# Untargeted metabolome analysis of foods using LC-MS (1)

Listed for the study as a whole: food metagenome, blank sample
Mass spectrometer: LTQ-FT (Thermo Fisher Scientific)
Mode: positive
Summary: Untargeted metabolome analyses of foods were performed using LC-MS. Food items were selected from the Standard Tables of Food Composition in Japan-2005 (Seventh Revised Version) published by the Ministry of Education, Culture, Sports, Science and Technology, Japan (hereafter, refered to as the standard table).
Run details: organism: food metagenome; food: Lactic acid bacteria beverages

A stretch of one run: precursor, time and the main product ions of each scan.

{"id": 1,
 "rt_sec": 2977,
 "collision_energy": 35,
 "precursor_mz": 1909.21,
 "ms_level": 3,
 "peaks": [[1590.609, 10], [1708.001, 8], [1736.654, 6], [1756.469, 4], [1815.790, 13], [1821.008, 33], [1832.103, 18], [1838.669, 6], [1840.712, 23], [1844.976, 4], [1850.832, 4], [1858.562, 4], [1860.574, 11], [1867.766, 4], [1869.865, 14], [1871.850, 10], [1880.130, 12], [1881.389, 13], [1882.632, 5], [1884.024, 40], [1888.021, 11], [1888.796, 9], [1890.745, 4], [1893.349, 25], [1896.352, 10], [1897.383, 6], [1902.921, 100], [1905.630, 5]]}

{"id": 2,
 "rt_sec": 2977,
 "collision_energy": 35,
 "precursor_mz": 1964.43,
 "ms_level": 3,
 "peaks": [[1802.144, 8], [1810.354, 11], [1837.813, 10], [1844.352, 9], [1864.744, 18], [1893.031, 33], [1911.467, 10], [1914.257, 44], [1915.809, 19], [1916.525, 31], [1919.266, 69], [1923.463, 24], [1924.464, 26], [1925.994, 58], [1927.688, 19], [1929.762, 100], [1932.532, 8], [1943.713, 12], [1945.309, 16], [1947.101, 16], [1947.790, 90], [1948.631, 20], [1954.366, 17], [1956.278, 24], [1959.547, 8], [1961.031, 15], [1962.169, 95], [1962.821, 9]]}

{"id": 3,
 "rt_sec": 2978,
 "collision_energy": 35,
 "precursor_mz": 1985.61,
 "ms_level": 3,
 "peaks": [[1790.646, 28], [1793.255, 29], [1816.167, 11], [1853.235, 16], [1860.927, 10], [1898.060, 14], [1903.648, 24], [1904.625, 11], [1917.137, 100], [1918.341, 25], [1919.758, 32], [1924.232, 15], [1925.206, 15], [1930.951, 21], [1938.637, 17], [1939.931, 15], [1943.870, 11], [1945.251, 38], [1946.152, 35], [1951.715, 19], [1952.881, 12], [1959.113, 11], [1960.087, 58], [1962.295, 51], [1974.351, 34], [1975.619, 13], [1982.290, 23], [1983.236, 10]]}

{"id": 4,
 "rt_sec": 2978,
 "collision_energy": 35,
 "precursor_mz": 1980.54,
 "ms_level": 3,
 "peaks": [[1587.439, 9], [1674.353, 10], [1859.114, 61], [1864.187, 6], [1885.771, 10], [1891.161, 8], [1900.958, 20], [1911.070, 27], [1925.907, 8], [1930.438, 100], [1935.605, 10], [1936.380, 20], [1937.321, 11], [1940.027, 11], [1944.058, 12], [1946.038, 13], [1947.096, 22], [1951.570, 43], [1955.258, 7], [1955.919, 19], [1962.913, 15], [1963.590, 16], [1966.443, 83], [1968.082, 75], [1970.434, 70], [1971.630, 16], [1973.940, 20], [1975.084, 13]]}

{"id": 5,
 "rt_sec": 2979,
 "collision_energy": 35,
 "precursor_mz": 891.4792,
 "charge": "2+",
 "peaks": [[475.281, 2], [603.574, 1], [626.370, 3], [690.315, 2], [707.484, 38], [708.728, 1], [725.436, 49], [808.103, 3], [817.149, 8], [822.533, 1], [908.729, 2], [1057.566, 100], [1058.302, 1], [1066.605, 1], [1156.572, 4], [1255.723, 3], [1307.775, 5], [1451.841, 1]]}

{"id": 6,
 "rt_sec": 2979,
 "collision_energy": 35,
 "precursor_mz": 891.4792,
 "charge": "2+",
 "peaks": [[475.348, 2], [608.406, 2], [626.415, 3], [707.485, 33], [708.443, 3], [716.360, 1], [725.408, 55], [807.886, 2], [816.872, 8], [1057.591, 100], [1066.628, 1], [1156.533, 8], [1179.644, 2], [1255.614, 3], [1307.654, 5], [1451.699, 1]]}

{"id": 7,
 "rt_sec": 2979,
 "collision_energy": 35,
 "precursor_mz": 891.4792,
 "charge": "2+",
 "peaks": [[475.305, 2], [527.244, 1], [603.446, 2], [608.431, 3], [626.380, 6], [690.293, 1], [707.489, 37], [708.497, 13], [725.469, 68], [726.469, 15], [808.326, 4], [817.155, 10], [908.551, 2], [909.579, 1], [1057.597, 100], [1058.594, 41], [1066.647, 1], [1156.548, 8], [1157.608, 4], [1179.699, 2], [1255.609, 1], [1256.539, 1], [1289.821, 1], [1307.711, 5], [1308.617, 2], [1452.817, 1]]}

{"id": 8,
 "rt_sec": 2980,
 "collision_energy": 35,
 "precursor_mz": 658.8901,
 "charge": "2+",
 "peaks": [[251.109, 4], [292.250, 15], [364.390, 12], [402.230, 11], [420.317, 10], [513.471, 5], [533.371, 9], [543.175, 4], [548.003, 6], [556.908, 33], [557.607, 5], [574.365, 96], [575.474, 9], [640.840, 5], [641.529, 9], [650.009, 8], [725.466, 4], [726.447, 5], [743.384, 100], [744.531, 12], [784.510, 29], [897.633, 53], [898.674, 8], [953.632, 7], [1025.668, 62], [1026.671, 10], [1066.711, 4], [1112.683, 24]]}

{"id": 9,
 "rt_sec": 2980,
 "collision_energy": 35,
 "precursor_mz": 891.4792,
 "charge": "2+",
 "peaks": [[475.277, 3], [626.291, 6], [627.466, 5], [707.415, 49], [708.484, 43], [709.441, 16], [725.336, 48], [726.487, 59], [727.441, 23], [768.481, 3], [808.413, 5], [809.065, 4], [817.830, 15], [909.533, 4], [1056.975, 4], [1057.781, 69], [1058.604, 85], [1059.566, 100], [1156.632, 5], [1157.797, 4], [1158.650, 8], [1181.253, 3], [1256.516, 4], [1257.810, 5], [1307.842, 5], [1308.985, 5], [1309.907, 8], [1453.676, 7]]}

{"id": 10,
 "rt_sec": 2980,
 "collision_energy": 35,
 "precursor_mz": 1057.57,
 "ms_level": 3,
 "peaks": [[453.121, 18], [455.189, 13], [471.899, 3], [472.505, 5], [475.337, 12], [486.432, 4], [496.391, 4], [536.540, 3], [555.591, 5], [565.485, 5], [566.401, 8], [583.454, 85], [585.479, 6], [603.210, 10], [680.780, 6], [712.725, 5], [716.576, 4], [774.292, 3], [809.539, 26], [811.773, 2], [823.498, 3], [863.807, 3], [880.491, 10], [891.738, 3], [908.595, 100], [960.706, 4], [1039.876, 18], [1040.548, 4]]}

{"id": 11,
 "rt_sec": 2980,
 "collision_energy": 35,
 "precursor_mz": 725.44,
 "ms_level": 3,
 "peaks": [[331.298, 1], [334.205, 1], [369.513, 2], [379.059, 1], [395.273, 2], [397.363, 5], [407.415, 1], [410.436, 2], [435.740, 1], [478.378, 3], [496.368, 10], [498.469, 1], [508.629, 2], [529.095, 1], [544.165, 3], [579.498, 2], [597.685, 3], [606.237, 3], [607.386, 2], [614.714, 2], [624.439, 10], [664.534, 1], [681.616, 5], [689.477, 7], [690.235, 1], [707.405, 100], [708.586, 13]]}

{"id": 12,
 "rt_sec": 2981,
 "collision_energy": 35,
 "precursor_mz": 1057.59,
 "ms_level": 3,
 "peaks": [[424.936, 6], [427.351, 7], [453.113, 18], [455.319, 18], [472.341, 5], [475.304, 9], [486.338, 4], [537.518, 3], [555.473, 4], [565.537, 7], [566.352, 13], [567.438, 4], [583.432, 90], [585.402, 3], [603.344, 4], [667.475, 3], [714.410, 7], [791.364, 3], [792.781, 2], [809.431, 20], [863.436, 4], [880.680, 13], [890.379, 6], [908.528, 100], [926.684, 5], [960.397, 4], [1039.595, 10], [1040.780, 9]]}

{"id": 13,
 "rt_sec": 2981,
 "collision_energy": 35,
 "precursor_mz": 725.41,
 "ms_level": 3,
 "peaks": [[395.184, 2], [397.356, 4], [468.457, 1], [478.201, 3], [496.346, 8], [597.287, 2], [606.357, 3], [607.459, 3], [624.474, 7], [662.824, 1], [681.590, 4], [689.472, 3], [690.596, 1], [697.053, 2], [707.453, 100], [708.360, 7]]}

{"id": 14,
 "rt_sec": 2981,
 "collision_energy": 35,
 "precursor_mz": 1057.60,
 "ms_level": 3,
 "peaks": [[342.272, 7], [427.145, 5], [437.171, 3], [453.197, 12], [455.374, 13], [472.468, 9], [475.306, 5], [486.299, 2], [538.375, 4], [555.386, 5], [565.313, 7], [566.334, 6], [567.447, 4], [583.381, 100], [585.440, 6], [603.378, 2], [682.473, 5], [712.698, 2], [791.599, 3], [809.481, 17], [880.530, 16], [890.607, 4], [891.600, 4], [908.585, 76], [926.729, 4], [960.345, 6], [1039.562, 7], [1040.620, 4]]}

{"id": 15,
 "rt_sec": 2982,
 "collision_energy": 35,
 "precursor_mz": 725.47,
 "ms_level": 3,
 "peaks": [[296.177, 2], [330.917, 1], [367.206, 1], [379.224, 1], [395.350, 1], [397.358, 1], [428.462, 1], [468.391, 2], [496.354, 8], [508.122, 1], [529.409, 2], [579.189, 2], [596.801, 2], [597.504, 2], [606.542, 2], [607.597, 2], [624.580, 5], [663.320, 1], [664.491, 1], [681.463, 2], [689.366, 4], [690.480, 4], [697.387, 1], [707.408, 100], [708.483, 10]]}

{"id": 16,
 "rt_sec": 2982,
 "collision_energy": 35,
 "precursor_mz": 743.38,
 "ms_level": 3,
 "peaks": [[210.932, 7], [292.261, 12], [296.149, 8], [311.369, 6], [324.051, 11], [357.405, 6], [383.381, 20], [402.132, 35], [409.119, 16], [420.400, 18], [424.311, 10], [430.275, 7], [434.354, 13], [435.343, 21], [452.317, 92], [470.459, 13], [504.013, 10], [511.607, 8], [515.668, 11], [521.330, 97], [522.396, 10], [533.359, 15], [539.297, 100], [557.714, 8], [597.113, 8], [697.518, 12], [725.513, 98], [726.427, 32]]}

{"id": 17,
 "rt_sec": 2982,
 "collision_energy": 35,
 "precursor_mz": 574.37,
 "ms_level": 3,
 "peaks": [[183.067, 2], [205.511, 3], [211.117, 3], [223.378, 2], [251.211, 23], [269.372, 1], [279.168, 3], [319.304, 3], [324.220, 10], [341.319, 15], [346.516, 4], [364.316, 42], [374.451, 5], [376.044, 4], [392.332, 5], [421.258, 3], [432.377, 14], [433.169, 8], [445.336, 2], [461.377, 36], [471.514, 2], [489.220, 10], [505.341, 35], [528.354, 6], [529.609, 10], [530.372, 4], [546.484, 100], [556.425, 45]]}

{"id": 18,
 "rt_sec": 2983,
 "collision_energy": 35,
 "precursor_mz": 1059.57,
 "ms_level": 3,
 "peaks": [[306.324, 20], [429.401, 17], [454.143, 18], [455.330, 14], [456.565, 25], [520.722, 10], [524.334, 18], [539.716, 9], [566.692, 13], [567.349, 17], [583.351, 41], [584.343, 100], [585.378, 92], [655.226, 17], [680.207, 12], [684.519, 12], [699.326, 12], [775.674, 11], [797.075, 18], [809.666, 30], [810.624, 25], [811.709, 33], [813.262, 13], [882.989, 15], [908.614, 23], [910.672, 87], [962.704, 33], [1042.817, 36]]}

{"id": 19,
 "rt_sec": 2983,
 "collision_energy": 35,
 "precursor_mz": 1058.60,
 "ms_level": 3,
 "peaks": [[338.228, 5], [342.465, 4], [426.137, 4], [452.713, 6], [453.739, 9], [455.296, 10], [473.720, 7], [475.349, 7], [476.458, 4], [506.493, 5], [539.153, 10], [556.625, 5], [566.459, 10], [583.233, 35], [584.496, 60], [655.098, 6], [682.313, 7], [764.200, 8], [782.780, 6], [810.514, 52], [812.550, 10], [873.669, 6], [881.634, 10], [891.892, 8], [908.515, 31], [909.670, 100], [927.772, 6], [1040.447, 27]]}

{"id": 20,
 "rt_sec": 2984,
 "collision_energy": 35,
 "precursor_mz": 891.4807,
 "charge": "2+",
 "peaks": [[475.235, 6], [603.065, 2], [608.452, 3], [626.504, 5], [666.268, 1], [707.400, 43], [708.385, 3], [725.417, 44], [799.181, 1], [807.946, 7], [816.901, 8], [857.808, 1], [863.442, 1], [868.459, 1], [908.648, 3], [1057.621, 100], [1156.671, 6], [1179.873, 2], [1255.717, 3], [1289.741, 2], [1307.745, 3], [1451.544, 1]]}

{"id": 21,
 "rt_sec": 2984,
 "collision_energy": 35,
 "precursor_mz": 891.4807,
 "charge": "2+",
 "peaks": [[475.263, 2], [608.542, 3], [626.499, 2], [707.481, 35], [708.446, 2], [716.198, 1], [725.443, 57], [767.485, 1], [807.949, 2], [816.915, 7], [908.524, 2], [1057.600, 100], [1058.511, 2], [1066.409, 1], [1156.530, 7], [1179.699, 2], [1255.601, 2], [1289.881, 1], [1307.730, 4], [1451.759, 2]]}

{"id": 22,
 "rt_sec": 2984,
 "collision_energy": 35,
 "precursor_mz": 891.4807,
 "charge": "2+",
 "peaks": [[475.382, 2], [608.312, 3], [626.371, 4], [689.604, 1], [707.460, 41], [708.426, 13], [725.417, 66], [726.431, 16], [807.934, 2], [808.544, 3], [817.141, 10], [908.475, 2], [909.411, 1], [1057.565, 100], [1058.569, 46], [1156.599, 6], [1157.555, 4], [1179.732, 2], [1180.888, 1], [1255.338, 2], [1256.070, 1], [1256.689, 1], [1289.765, 1], [1307.706, 4], [1308.799, 2], [1451.814, 1]]}

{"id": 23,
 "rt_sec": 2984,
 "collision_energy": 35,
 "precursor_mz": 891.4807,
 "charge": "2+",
 "peaks": [[475.284, 2], [476.442, 2], [477.229, 2], [626.545, 4], [627.506, 3], [707.470, 39], [708.517, 35], [709.621, 8], [725.369, 59], [726.422, 49], [727.512, 14], [808.501, 11], [809.530, 2], [817.307, 6], [818.090, 7], [908.712, 3], [909.556, 2], [1057.616, 46], [1058.629, 100], [1059.680, 49], [1156.623, 6], [1157.718, 9], [1158.715, 4], [1181.849, 4], [1256.496, 2], [1307.709, 3], [1308.734, 5], [1309.599, 4]]}

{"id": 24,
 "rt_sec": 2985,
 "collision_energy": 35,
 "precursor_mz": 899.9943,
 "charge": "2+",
 "peaks": [[444.677, 15], [452.406, 13], [507.593, 17], [707.300, 24], [708.828, 23], [709.786, 21], [725.555, 65], [726.377, 29], [770.553, 48], [782.856, 25], [786.474, 16], [807.657, 17], [846.763, 19], [882.544, 23], [1073.599, 45], [1074.711, 100], [1124.087, 23], [1140.859, 24], [1147.624, 28], [1215.875, 11], [1330.690, 20], [1347.543, 19], [1711.368, 17], [1778.182, 12], [1784.577, 19], [1791.009, 11], [1792.764, 24], [1800.009, 11]]}

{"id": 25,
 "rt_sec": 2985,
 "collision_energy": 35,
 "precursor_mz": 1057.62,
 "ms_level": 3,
 "peaks": [[311.293, 3], [418.992, 7], [424.980, 7], [453.043, 15], [455.424, 6], [470.580, 4], [472.492, 4], [475.321, 11], [486.387, 6], [534.530, 4], [537.604, 6], [565.427, 5], [566.384, 26], [583.422, 100], [637.564, 11], [667.202, 5], [667.893, 8], [714.608, 6], [752.478, 6], [809.536, 20], [880.430, 28], [890.595, 3], [891.549, 19], [908.057, 10], [908.670, 98], [909.459, 4], [960.672, 13], [1040.824, 3]]}

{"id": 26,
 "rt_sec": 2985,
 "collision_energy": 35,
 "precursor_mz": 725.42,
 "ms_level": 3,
 "peaks": [[252.058, 2], [296.289, 2], [352.912, 1], [368.182, 1], [395.376, 4], [397.307, 5], [428.498, 5], [430.032, 3], [451.453, 1], [478.173, 4], [496.492, 2], [508.187, 7], [525.680, 1], [563.566, 2], [578.538, 2], [588.726, 2], [606.456, 3], [607.450, 4], [608.331, 2], [624.123, 3], [624.769, 3], [664.152, 2], [680.591, 2], [681.454, 10], [690.409, 3], [697.449, 2], [707.502, 100], [708.328, 9]]}

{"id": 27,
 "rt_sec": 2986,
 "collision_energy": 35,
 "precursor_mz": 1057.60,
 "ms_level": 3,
 "peaks": [[326.103, 4], [342.280, 5], [425.302, 5], [427.369, 5], [436.716, 4], [453.223, 10], [455.313, 17], [472.388, 7], [475.256, 9], [555.421, 8], [565.340, 9], [566.401, 10], [583.367, 100], [585.557, 11], [682.575, 4], [714.382, 5], [797.656, 4], [809.471, 39], [811.516, 7], [863.718, 4], [880.639, 20], [890.712, 9], [891.798, 7], [908.532, 94], [960.065, 4], [960.747, 7], [1039.735, 9], [1040.687, 12]]}

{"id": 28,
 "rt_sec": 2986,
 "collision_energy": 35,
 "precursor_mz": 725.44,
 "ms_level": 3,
 "peaks": [[379.174, 1], [395.172, 2], [397.251, 2], [478.420, 3], [496.354, 7], [507.341, 1], [529.314, 1], [561.502, 2], [579.488, 3], [597.373, 1], [606.364, 3], [607.245, 1], [624.451, 5], [626.478, 1], [663.581, 2], [664.409, 2], [680.445, 1], [681.533, 5], [689.716, 6], [690.588, 3], [697.173, 1], [707.463, 100], [708.403, 9]]}

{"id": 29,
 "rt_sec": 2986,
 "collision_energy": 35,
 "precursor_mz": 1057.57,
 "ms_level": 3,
 "peaks": [[342.169, 7], [425.118, 8], [427.347, 7], [452.957, 18], [455.389, 18], [472.433, 9], [475.328, 8], [486.126, 8], [522.185, 4], [538.089, 9], [555.360, 10], [565.279, 4], [566.343, 14], [583.397, 100], [585.340, 6], [586.535, 4], [603.408, 4], [680.502, 4], [791.383, 7], [809.543, 30], [863.398, 4], [880.542, 19], [890.474, 5], [891.460, 5], [907.961, 5], [908.584, 81], [1039.587, 10], [1040.740, 5]]}

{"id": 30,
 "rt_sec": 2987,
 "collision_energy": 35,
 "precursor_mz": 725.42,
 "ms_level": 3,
 "peaks": [[381.113, 2], [395.270, 3], [397.415, 3], [430.204, 1], [478.492, 4], [496.249, 7], [507.863, 1], [513.472, 1], [579.351, 3], [589.174, 1], [597.233, 4], [606.293, 1], [624.425, 5], [646.512, 1], [664.432, 1], [680.220, 1], [681.385, 7], [689.351, 3], [690.489, 3], [697.509, 2], [707.473, 100], [708.514, 11]]}
